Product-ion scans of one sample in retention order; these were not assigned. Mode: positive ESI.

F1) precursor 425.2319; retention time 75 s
119.088: 18, 133.065: 100, 135.080: 49, 136.097: 15, 137.090: 8, 141.095: 16, 144.101: 23, 149.098: 8, 157.097: 16, 175.115: 4,
177.133: 4, 208.099: 14, 299.157: 23, 399.213: 33, 399.326: 32

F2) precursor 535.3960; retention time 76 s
184.072: 45, 339.248: 20, 385.273: 42, 399.211: 5, 399.248: 6, 399.328: 6, 425.346: 16, 464.311: 6, 481.200: 34, 482.205: 14,
482.321: 100, 508.281: 12, 526.293: 76, 526.331: 5, 526.353: 4, 535.395: 55

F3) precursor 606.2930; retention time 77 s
507.247: 45, 531.246: 57, 547.216: 6, 558.297: 21, 566.319: 100, 590.320: 93, 590.424: 7, 606.294: 38

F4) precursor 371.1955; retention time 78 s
57.073: 9, 59.061: 5, 59.074: 5, 71.051: 8, 83.052: 8, 133.065: 19, 149.025: 47, 159.021: 10, 173.050: 5, 177.000: 8,
205.088: 9, 219.053: 9, 249.114: 6, 274.274: 100, 279.071: 8, 279.092: 8, 309.157: 19, 371.195: 42

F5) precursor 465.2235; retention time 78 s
274.269: 7, 371.200: 7, 424.340: 100, 431.176: 5, 448.341: 24, 465.225: 13

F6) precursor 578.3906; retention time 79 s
184.072: 28, 424.340: 7, 476.312: 5, 494.323: 60, 496.329: 6, 501.297: 5, 502.327: 4, 520.339: 100, 578.391: 9

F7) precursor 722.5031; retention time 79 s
184.074: 11, 424.343: 6, 494.325: 33, 501.296: 5, 502.329: 7, 520.341: 100, 523.224: 15, 578.389: 7, 582.296: 63, 705.480: 4,
722.505: 21

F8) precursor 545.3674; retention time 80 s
104.107: 9, 125.000: 4, 184.074: 100, 185.076: 11, 526.328: 15, 527.332: 17

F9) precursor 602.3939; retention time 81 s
184.072: 26, 544.340: 35, 545.341: 50, 550.328: 7, 568.338: 100

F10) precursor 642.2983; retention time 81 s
184.072: 10, 526.321: 4, 527.331: 4, 544.339: 56, 545.340: 49, 550.327: 9, 568.337: 100, 582.286: 7, 602.326: 6, 602.391: 7,
617.434: 4, 634.451: 26

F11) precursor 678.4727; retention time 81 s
184.072: 9, 526.254: 4, 526.329: 5, 527.331: 5, 544.341: 58, 545.342: 45, 550.330: 6, 568.335: 100, 582.289: 9, 602.331: 8,
602.390: 4, 617.423: 5, 618.169: 4, 634.454: 25, 642.307: 24, 678.474: 25

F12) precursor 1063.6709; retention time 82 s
520.337: 5, 542.320: 15, 543.322: 5, 544.336: 6, 1039.668: 13, 1061.652: 77, 1063.667: 100

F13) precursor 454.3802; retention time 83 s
57.072: 5, 125.000: 6, 133.084: 60, 141.089: 8, 149.027: 7, 177.109: 13, 195.121: 5, 283.174: 100, 413.257: 10, 437.341: 69

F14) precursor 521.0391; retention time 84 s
104.108: 15, 124.999: 5, 184.074: 100, 185.076: 20, 502.328: 4, 503.332: 31

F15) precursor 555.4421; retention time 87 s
184.072: 10, 361.272: 21, 484.281: 14, 485.346: 7, 497.341: 15, 502.290: 100, 502.368: 14

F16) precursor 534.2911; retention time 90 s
162.955: 4, 184.073: 20, 313.273: 2, 475.221: 22, 478.327: 2, 489.228: 2, 496.339: 25, 517.387: 1, 534.295: 100

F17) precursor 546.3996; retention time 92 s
104.108: 8, 184.073: 100, 313.273: 10, 459.246: 34, 518.321: 89, 528.344: 24, 529.373: 6

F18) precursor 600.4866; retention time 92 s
89.061: 5, 133.085: 21, 177.112: 12, 184.073: 13, 371.227: 4, 415.253: 84, 518.320: 6, 528.344: 7, 546.354: 100, 583.440: 9

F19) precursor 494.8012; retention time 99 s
177.111: 9, 184.074: 4, 195.120: 5, 283.174: 81, 400.341: 71, 451.362: 18, 468.387: 100, 478.326: 43

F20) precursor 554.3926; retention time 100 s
184.072: 21, 475.219: 8, 478.327: 5, 496.339: 100, 512.415: 5, 522.354: 27, 534.293: 42, 554.392: 9

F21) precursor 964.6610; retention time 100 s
184.072: 21, 475.218: 5, 478.328: 8, 496.338: 100, 518.320: 14, 522.353: 14, 534.293: 24, 554.392: 7

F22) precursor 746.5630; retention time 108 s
133.085: 3, 177.111: 2, 503.306: 4, 547.331: 13, 702.535: 23, 729.532: 1, 746.561: 100

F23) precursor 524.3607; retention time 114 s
184.073: 71, 185.076: 5, 480.311: 6, 480.344: 11, 492.344: 6, 506.352: 4, 510.355: 99, 524.361: 100

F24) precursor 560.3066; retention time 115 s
339.290: 6, 485.262: 66, 501.237: 7, 544.336: 100, 560.308: 41

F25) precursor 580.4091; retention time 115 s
184.072: 14, 485.262: 27, 501.236: 10, 504.342: 5, 522.354: 100, 544.335: 50, 560.309: 55, 580.405: 10

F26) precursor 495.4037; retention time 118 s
165.030: 11, 183.042: 16, 229.002: 40, 379.106: 8, 435.167: 100, 491.230: 11, 491.370: 17

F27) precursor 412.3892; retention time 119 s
59.063: 100, 220.124: 11, 235.148: 8, 285.217: 5, 306.244: 5, 331.139: 9, 348.289: 24, 412.386: 33

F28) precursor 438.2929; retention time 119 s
133.086: 49, 151.092: 7, 177.114: 11, 220.125: 13, 235.148: 23, 239.149: 64, 266.282: 38, 284.295: 17, 331.146: 12, 348.290: 5,
348.303: 20, 378.229: 7, 412.285: 11, 412.384: 33, 420.295: 23, 421.329: 9, 421.355: 14, 438.296: 100

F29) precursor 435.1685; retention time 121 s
147.015: 11, 228.996: 31, 376.321: 100, 435.164: 61

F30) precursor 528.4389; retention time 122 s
133.086: 10, 177.112: 7, 184.072: 9, 283.175: 69, 328.203: 5, 329.208: 6, 465.379: 23, 482.363: 72, 482.401: 100, 528.436: 26

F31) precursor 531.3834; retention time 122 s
119.085: 8, 177.111: 4, 283.175: 34, 327.201: 3, 328.203: 7, 329.206: 7, 465.378: 14, 469.290: 4, 482.360: 72, 482.403: 71,
511.417: 4, 528.361: 8, 528.436: 30, 531.386: 100

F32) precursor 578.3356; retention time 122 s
119.085: 12, 283.174: 12, 482.359: 33, 482.402: 35, 528.440: 17, 531.271: 5, 531.387: 100, 533.282: 12, 547.269: 28, 547.360: 94,
578.336: 24

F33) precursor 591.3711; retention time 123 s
59.062: 7, 283.172: 6, 465.376: 6, 482.361: 38, 482.404: 35, 528.436: 18, 531.386: 100, 533.283: 19, 547.268: 26, 547.358: 93,
573.453: 4, 578.337: 44, 578.418: 9, 578.480: 8

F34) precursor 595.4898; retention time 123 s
184.071: 5, 465.372: 5, 482.362: 14, 482.403: 10, 528.433: 8, 531.387: 47, 533.281: 10, 547.270: 13, 547.359: 43, 577.475: 7,
578.333: 19, 578.427: 4, 578.493: 4, 591.387: 100, 591.460: 19, 595.497: 5

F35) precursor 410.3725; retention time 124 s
59.063: 100, 410.367: 14

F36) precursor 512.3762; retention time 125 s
125.000: 5, 184.073: 83, 185.076: 10, 186.078: 7, 327.289: 6, 492.342: 21, 494.350: 10, 510.355: 100

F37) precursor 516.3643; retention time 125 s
184.072: 13, 185.076: 5, 457.292: 5, 492.344: 5, 494.349: 9, 510.355: 22, 512.360: 100, 516.362: 17

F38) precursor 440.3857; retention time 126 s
147.116: 11, 215.142: 9, 223.051: 15, 239.148: 5, 241.151: 4, 244.996: 8, 271.206: 6, 279.112: 10, 321.026: 17, 335.174: 11,
377.091: 30, 423.349: 4, 433.151: 100

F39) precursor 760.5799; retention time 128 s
531.272: 9, 547.328: 10, 576.327: 13, 589.324: 100, 760.573: 71

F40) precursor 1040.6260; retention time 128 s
510.353: 100, 589.324: 9, 760.574: 19, 1040.617: 16

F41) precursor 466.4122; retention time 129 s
239.148: 24, 421.352: 15, 438.377: 27, 443.332: 100, 466.406: 9

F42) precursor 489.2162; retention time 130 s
147.020: 16, 165.030: 9, 175.015: 4, 239.148: 11, 321.029: 45, 377.091: 100, 403.354: 5, 413.338: 4, 421.352: 13, 431.351: 4,
433.153: 68, 438.379: 22, 443.333: 77, 466.408: 17, 489.215: 61

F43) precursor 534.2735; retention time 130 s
321.029: 16, 377.091: 40, 433.153: 100, 443.334: 9, 489.215: 20, 489.361: 5, 534.273: 42

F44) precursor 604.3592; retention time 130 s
321.028: 9, 377.090: 21, 433.152: 100, 475.268: 6, 489.215: 10, 534.272: 44, 534.341: 11, 604.359: 5

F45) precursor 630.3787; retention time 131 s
433.153: 20, 531.272: 4, 534.273: 10, 618.378: 100, 618.476: 77, 630.375: 17

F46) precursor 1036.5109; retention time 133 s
531.272: 71, 548.298: 36, 553.255: 100, 1036.505: 22

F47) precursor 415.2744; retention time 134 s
133.085: 7, 151.096: 5, 177.113: 5, 195.122: 100, 295.190: 4, 313.203: 18, 331.216: 18, 377.324: 50, 394.352: 26

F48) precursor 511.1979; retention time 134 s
104.107: 6, 125.000: 5, 184.073: 100, 185.076: 6, 327.288: 5, 377.327: 6, 455.133: 26, 492.344: 26, 493.347: 10, 511.197: 58

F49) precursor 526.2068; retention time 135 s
184.073: 100, 185.075: 4, 509.181: 6, 510.355: 6, 511.359: 5, 524.370: 91

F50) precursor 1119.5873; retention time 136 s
471.286: 4, 524.368: 11, 530.360: 7, 533.281: 13, 559.472: 7, 560.473: 7, 569.228: 66, 569.417: 13, 577.484: 13, 589.326: 100,
595.432: 25, 595.489: 10

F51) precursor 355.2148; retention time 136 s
295.192: 11, 313.210: 100, 331.214: 83

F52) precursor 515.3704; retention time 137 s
147.020: 7, 165.032: 7, 321.028: 45, 355.283: 17, 377.090: 100, 399.308: 38, 433.152: 63, 437.150: 4, 489.215: 84, 506.242: 15,
506.360: 16, 515.366: 7

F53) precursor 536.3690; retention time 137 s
165.031: 6, 184.074: 12, 321.028: 40, 335.174: 5, 355.281: 19, 377.091: 100, 399.305: 37, 433.153: 67, 435.158: 5, 437.152: 9,
489.217: 87, 493.208: 5, 501.402: 7, 506.248: 13, 506.359: 19, 515.371: 23, 536.374: 27

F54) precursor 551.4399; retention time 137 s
119.086: 12, 133.065: 6, 263.128: 13, 397.200: 7, 411.181: 5, 531.274: 100, 534.281: 4, 548.302: 11, 548.361: 5

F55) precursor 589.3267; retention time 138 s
59.063: 26, 119.085: 4, 263.127: 8, 397.200: 8, 411.182: 5, 531.273: 77, 548.301: 5, 562.323: 11, 576.329: 61, 589.326: 100

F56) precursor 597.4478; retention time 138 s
263.129: 4, 397.201: 6, 531.273: 45, 562.324: 7, 576.328: 42, 589.327: 100, 589.429: 28, 597.447: 19

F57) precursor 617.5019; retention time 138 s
337.235: 6, 531.273: 23, 576.329: 21, 589.325: 51, 589.431: 16, 597.447: 18, 615.459: 100

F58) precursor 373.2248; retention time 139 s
151.096: 100, 301.208: 11, 301.294: 4, 333.301: 20, 350.325: 12

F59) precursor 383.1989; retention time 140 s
119.084: 14, 133.087: 7, 151.096: 100, 301.213: 15, 333.298: 28, 350.326: 11, 383.198: 31

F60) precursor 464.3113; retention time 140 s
88.114: 7, 147.118: 4, 151.096: 100, 159.018: 5, 264.243: 4, 292.296: 13, 301.210: 33, 310.313: 10, 327.130: 7, 333.301: 43,
338.282: 5, 350.324: 23, 373.248: 10, 373.314: 6, 383.198: 85, 383.279: 6, 383.329: 43, 464.312: 32

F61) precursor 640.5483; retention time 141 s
371.227: 31, 546.352: 11, 567.445: 4, 584.471: 100, 640.546: 15

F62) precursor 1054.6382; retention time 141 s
184.072: 6, 371.227: 21, 524.369: 86, 546.348: 12, 567.448: 4, 577.481: 7, 584.472: 100, 640.458: 16, 640.548: 32, 1054.635: 12

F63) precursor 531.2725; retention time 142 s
119.086: 100, 133.064: 21, 237.145: 6, 397.202: 7, 517.384: 25, 531.275: 51

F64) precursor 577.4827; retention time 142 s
119.085: 6, 327.201: 38, 523.420: 9, 531.274: 8, 532.275: 8, 540.446: 100, 577.481: 12

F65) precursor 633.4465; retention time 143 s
279.231: 17, 297.243: 5, 315.254: 6, 375.366: 3, 391.355: 14, 405.371: 10, 435.345: 15, 523.447: 4, 540.447: 7, 541.459: 5,
559.471: 41, 577.481: 84, 593.477: 5, 595.491: 49, 612.516: 16, 633.452: 100

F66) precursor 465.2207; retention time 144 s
119.089: 14, 131.086: 12, 139.111: 5, 197.071: 4, 220.124: 40, 223.149: 8, 235.148: 72, 237.169: 9, 251.139: 6, 294.195: 7,
311.253: 100, 311.298: 5, 331.143: 34, 448.345: 9

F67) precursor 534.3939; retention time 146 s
124.999: 9, 184.073: 100, 341.304: 9, 506.359: 23, 524.369: 63, 534.392: 5

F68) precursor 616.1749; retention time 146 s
184.072: 49, 341.306: 10, 447.288: 4, 506.358: 37, 524.368: 100, 534.390: 26, 616.177: 39

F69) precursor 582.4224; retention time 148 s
184.072: 12, 503.251: 5, 506.358: 5, 524.370: 100, 545.401: 8, 562.325: 28, 582.419: 9

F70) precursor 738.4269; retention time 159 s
102.128: 11, 581.242: 8, 637.305: 20, 695.358: 76, 738.420: 100

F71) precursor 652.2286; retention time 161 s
337.023: 13, 393.086: 13, 469.117: 9, 525.179: 39, 581.243: 100, 637.304: 99

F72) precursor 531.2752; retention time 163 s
119.086: 76, 133.065: 14, 151.096: 3, 195.123: 20, 235.147: 3, 263.127: 10, 307.118: 5, 347.316: 3, 391.341: 15, 397.201: 9,
408.368: 10, 411.179: 7, 531.274: 100

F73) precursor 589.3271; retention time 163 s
59.063: 16, 119.085: 4, 133.065: 5, 263.127: 10, 307.118: 4, 391.341: 7, 397.200: 9, 411.179: 6, 531.273: 100, 589.328: 24

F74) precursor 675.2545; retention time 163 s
263.128: 5, 391.340: 3, 397.199: 5, 411.180: 4, 531.273: 67, 589.326: 31, 675.259: 100

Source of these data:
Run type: pooled QC
Project: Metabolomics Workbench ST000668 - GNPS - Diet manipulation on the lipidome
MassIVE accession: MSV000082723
